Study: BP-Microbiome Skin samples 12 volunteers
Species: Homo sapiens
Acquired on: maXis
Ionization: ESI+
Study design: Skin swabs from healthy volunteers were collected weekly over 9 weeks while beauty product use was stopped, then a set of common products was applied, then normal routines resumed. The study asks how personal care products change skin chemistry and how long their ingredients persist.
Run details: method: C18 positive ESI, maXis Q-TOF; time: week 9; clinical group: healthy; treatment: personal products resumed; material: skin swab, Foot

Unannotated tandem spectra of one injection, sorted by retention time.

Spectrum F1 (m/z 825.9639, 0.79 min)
825.954 100
823.011 13
780.955 14
737.490 14
725.067 18
695.925 17
693.945 14
639.283 13
581.935 19
570.980 16
553.656 21
512.687 16
469.908 17
410.797 14
355.916 19
337.897 16
275.907 20
266.878 24
265.902 17
263.905 20
262.889 15
261.907 20
259.942 16
259.900 15
254.963 26
245.897 22
243.934 13
241.950 24

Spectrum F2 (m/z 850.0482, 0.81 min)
850.042 58
810.023 26
809.011 40
808.003 100
806.877 24
804.721 33
803.064 28
780.427 36
779.067 29
718.721 27
716.612 31
675.979 24
584.992 36
545.965 40
544.962 29
543.964 41
494.765 27
462.914 25
431.954 27
388.986 32
381.837 26
379.920 26
335.949 27
319.936 32
299.973 57
266.914 25
256.969 44
114.102 31

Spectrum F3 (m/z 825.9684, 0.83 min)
825.967 100
822.047 7
794.121 7
782.039 8
711.969 7
698.066 8
695.929 6
694.931 7
693.952 12
659.270 10
584.925 7
581.943 7
579.940 8
467.708 7
457.962 6
449.914 7
428.860 6
361.946 7
350.972 8
317.896 6
306.913 10
273.903 7
265.914 7
263.906 10
247.930 8
229.921 11
210.927 9
173.990 9

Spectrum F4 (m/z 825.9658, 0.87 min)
825.962 100
769.078 19
711.958 27
693.944 22
691.997 24
582.931 23
581.935 28
579.916 19
560.944 19
543.969 20
531.922 19
471.909 20
470.912 19
469.917 23
413.060 19
394.913 23
389.806 24
382.839 23
357.906 25
355.901 25
321.934 27
274.927 22
266.885 27
263.904 30
252.929 25
248.886 27
216.951 27
186.036 24

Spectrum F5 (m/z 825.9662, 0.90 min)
825.968 100
822.161 9
822.052 16
822.007 21
717.815 10
711.950 11
694.936 10
693.955 19
598.688 9
593.732 9
583.939 9
553.843 15
511.926 9
506.154 10
471.910 12
449.902 14
447.918 13
358.885 10
339.902 21
337.903 13
299.949 10
263.897 16
262.882 15
255.941 10
254.928 12
250.919 15
229.936 11
210.918 11

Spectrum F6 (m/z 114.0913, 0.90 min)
114.093 100
86.058 39
79.972 13

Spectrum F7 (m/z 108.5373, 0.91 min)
99.016 62
98.512 88
98.021 55
97.511 100
87.002 48

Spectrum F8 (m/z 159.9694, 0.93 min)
159.968 76
143.070 37
141.956 100
141.089 47
137.921 40
132.080 35
131.971 31
113.963 49
106.040 39
97.968 31
90.943 37

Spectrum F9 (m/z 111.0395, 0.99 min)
99.013 100
98.990 17
97.027 43
88.022 60
87.005 40

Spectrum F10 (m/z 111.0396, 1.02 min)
99.010 55
98.982 56
91.939 49
88.023 100
87.005 21
79.016 54

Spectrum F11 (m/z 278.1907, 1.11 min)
259.922 33
255.903 50
251.121 35
245.193 39
234.017 44
223.099 30
204.092 59
204.063 20
174.087 27
167.031 60
162.048 38
150.027 41
149.095 42
149.022 100
105.074 44

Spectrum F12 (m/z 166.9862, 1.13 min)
162.028 36
151.100 14
149.978 34
149.112 29
148.976 36
140.118 32
130.961 41
126.949 40
124.081 43
120.079 31
98.955 100
84.957 40

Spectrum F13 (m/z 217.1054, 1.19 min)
217.107 100
171.138 16
165.086 35
163.077 34
139.082 43
125.097 30

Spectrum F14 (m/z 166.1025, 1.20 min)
149.080 36
148.976 39
147.971 37
143.970 38
131.948 42
130.965 61
123.042 46
120.079 48
116.968 59
84.958 100

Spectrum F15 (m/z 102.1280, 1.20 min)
102.129 100
97.026 69
88.022 52

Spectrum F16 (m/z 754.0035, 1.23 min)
713.973 26
713.938 28
711.961 100
664.938 40
658.989 31
645.349 36
614.689 30
606.770 32
595.060 35
563.976 36
539.925 36
537.221 40
529.069 26
516.077 28
487.953 34
484.748 32
464.721 33
449.160 26
445.926 38
441.976 29
390.859 41
375.905 36
351.959 25
271.035 35
244.042 29
242.947 41
228.912 71
82.943 37

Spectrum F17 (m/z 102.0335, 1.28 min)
97.032 83
79.023 100

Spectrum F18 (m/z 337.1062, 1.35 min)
337.109 100
321.315 18
319.304 27
307.132 18
201.075 40

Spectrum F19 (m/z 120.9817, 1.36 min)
120.980 65
104.011 100
102.967 68
84.958 82

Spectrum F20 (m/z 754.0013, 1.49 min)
753.996 31
750.177 21
714.950 37
713.954 22
712.956 49
711.952 100
692.159 15
656.970 17
650.318 42
593.030 25
579.946 43
573.029 28
466.098 14
461.085 17
405.980 47
398.850 33
362.922 47
359.948 35
329.985 18
319.937 33
307.903 18
268.928 35
268.879 44
261.904 24
255.998 31
245.940 50
230.891 30
202.937 36

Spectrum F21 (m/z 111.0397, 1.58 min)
97.858 16
96.009 15
88.023 51
87.005 100

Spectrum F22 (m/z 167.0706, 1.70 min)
164.989 93
162.002 78
151.093 100
148.976 60
148.032 58
144.959 58
139.981 75
130.963 60
126.990 42
121.105 62
84.957 71

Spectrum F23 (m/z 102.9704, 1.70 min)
99.533 100
96.510 43
90.524 43
89.669 29
88.023 46

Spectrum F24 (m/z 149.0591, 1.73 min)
149.061 100
146.960 64
132.000 61
131.971 31
130.970 52
98.002 75
88.935 43
87.044 55
80.950 45

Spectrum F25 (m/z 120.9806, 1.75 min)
118.962 30
102.971 41
101.118 10
84.959 100

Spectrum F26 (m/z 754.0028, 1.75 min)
754.005 39
715.006 22
714.055 21
713.939 24
711.958 100
688.127 32
671.093 34
653.759 30
639.022 41
621.381 27
612.080 46
602.049 29
573.791 20
572.877 35
542.978 25
458.796 28
453.015 23
448.924 33
431.090 33
420.944 23
375.913 23
359.948 29
355.912 25
338.877 22
315.904 30
299.932 30
229.927 30
227.930 53

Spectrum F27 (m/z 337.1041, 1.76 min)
321.233 62
319.283 68
315.021 75
310.756 48
300.917 10
295.904 62
277.044 83
274.156 78
269.963 75
261.212 32
260.131 48
239.136 100
232.927 65
185.112 22

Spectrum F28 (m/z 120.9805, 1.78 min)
102.033 91
102.013 67
84.960 100

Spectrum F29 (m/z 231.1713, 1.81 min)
231.172 100
227.963 39
211.988 25
197.154 34
196.106 31
195.953 25
150.068 34
116.066 36
111.963 34
97.032 31

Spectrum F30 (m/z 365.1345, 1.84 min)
347.958 100
347.321 73
342.151 78
321.982 46
305.289 19
294.019 67
287.851 31
269.728 49
266.875 62
253.973 78
252.067 32
220.745 7
196.036 62
172.864 7
157.119 58
153.027 70

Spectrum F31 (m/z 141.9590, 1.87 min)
126.055 69
125.064 94
116.965 60
114.978 92
113.015 83
90.893 40
85.030 100
83.079 9

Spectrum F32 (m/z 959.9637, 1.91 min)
959.966 95
957.995 100
957.935 39
943.983 23
896.866 37
885.957 33
852.383 27
833.808 21
827.003 22
807.922 28
800.796 27
783.218 27
766.936 25
740.890 23
667.894 22
649.978 30
640.702 41
579.926 35
558.936 29
487.909 32
462.089 27
453.964 35
412.951 29
403.968 24
382.000 33
350.901 23
317.382 42
168.042 30

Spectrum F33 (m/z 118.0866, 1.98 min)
118.085 100
101.022 13

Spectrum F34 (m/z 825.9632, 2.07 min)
825.966 100
789.992 45
695.998 21
657.052 23
650.251 23
583.936 23
581.937 35
579.959 26
573.114 18
535.044 23
531.872 19
498.961 21
478.005 20
469.977 29
469.928 26
467.906 20
449.898 24
445.918 18
434.867 31
357.918 35
340.218 28
336.904 28
328.957 29
321.939 34
301.922 18
297.931 24
263.896 19
224.131 21

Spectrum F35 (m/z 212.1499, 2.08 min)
195.136 100
191.881 47
172.995 40
170.022 44
156.959 65
154.027 30
144.000 56
102.094 5

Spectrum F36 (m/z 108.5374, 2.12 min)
99.946 18
98.511 100
97.516 11
89.510 67
87.005 47

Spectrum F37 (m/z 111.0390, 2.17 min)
100.043 34
99.010 100
97.027 77
96.010 89
88.022 94
88.007 71

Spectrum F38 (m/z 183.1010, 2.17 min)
177.977 35
173.065 30
166.107 28
165.089 37
163.105 12
160.967 31
159.969 100
153.056 28
150.056 25
146.938 28
143.968 30
140.111 9
140.046 25
137.089 14
131.973 29
130.963 43
129.960 24
125.061 79
124.082 37
123.083 45
114.867 25
112.957 34
97.967 28
91.056 29
90.946 58

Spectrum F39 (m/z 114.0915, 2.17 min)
114.092 100
97.102 37

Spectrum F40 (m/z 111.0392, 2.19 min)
111.039 83
99.012 47
88.024 100
87.005 97

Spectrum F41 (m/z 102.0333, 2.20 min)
97.024 100
88.028 50
88.011 34
79.024 68

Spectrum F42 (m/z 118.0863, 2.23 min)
118.086 100
98.986 14

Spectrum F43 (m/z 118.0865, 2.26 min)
118.087 100
117.967 17

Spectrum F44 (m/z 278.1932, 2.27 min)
268.071 100
262.947 27
261.135 32
261.113 57
241.184 35
241.039 53
217.095 52
192.086 39
191.094 35
185.139 56
185.077 37
181.048 43
179.086 46
161.080 43
155.084 36
149.024 58
121.075 41
120.079 46
98.067 50
97.065 48

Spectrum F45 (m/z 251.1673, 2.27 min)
246.970 83
238.024 79
234.005 93
233.136 55
227.042 79
198.084 66
193.196 85
190.965 91
181.051 79
170.995 57
151.110 76
151.083 67
143.067 88
120.077 97
116.991 100

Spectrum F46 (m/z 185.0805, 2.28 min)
185.084 100
182.052 3
171.065 21
166.063 30
161.901 14
160.969 27
158.112 21
157.148 21
153.053 29
146.969 16
139.082 25
125.079 8
125.063 41
123.082 28
121.103 16
114.963 26
98.963 20

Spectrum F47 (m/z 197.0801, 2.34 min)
197.077 100
179.103 42
179.074 61
175.145 13
170.141 60
157.089 43
155.107 58
152.067 45
152.045 49
151.034 85
137.096 57
129.061 56
125.054 51
99.044 39
88.965 11

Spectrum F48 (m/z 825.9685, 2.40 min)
825.963 100
805.985 14
780.117 13
748.621 19
733.248 18
719.601 20
706.786 13
695.930 16
651.951 20
639.298 11
590.815 15
571.080 13
503.162 11
502.022 13
495.088 13
482.999 13
471.936 16
449.224 15
447.928 16
442.788 14
373.024 14
353.905 13
345.160 15
290.068 20
265.902 13
245.892 13
207.102 14
187.103 18

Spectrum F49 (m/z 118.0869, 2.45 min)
118.087 100
116.967 25

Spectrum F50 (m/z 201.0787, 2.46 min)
182.991 100
177.982 60
177.950 78
174.050 82
165.122 83
155.008 60
151.000 45
99.083 85
95.086 68

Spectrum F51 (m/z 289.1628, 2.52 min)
286.696 23
282.053 70
273.219 75
272.999 46
263.105 59
261.058 59
242.003 58
233.045 80
226.138 58
188.097 51
164.905 8
116.004 100
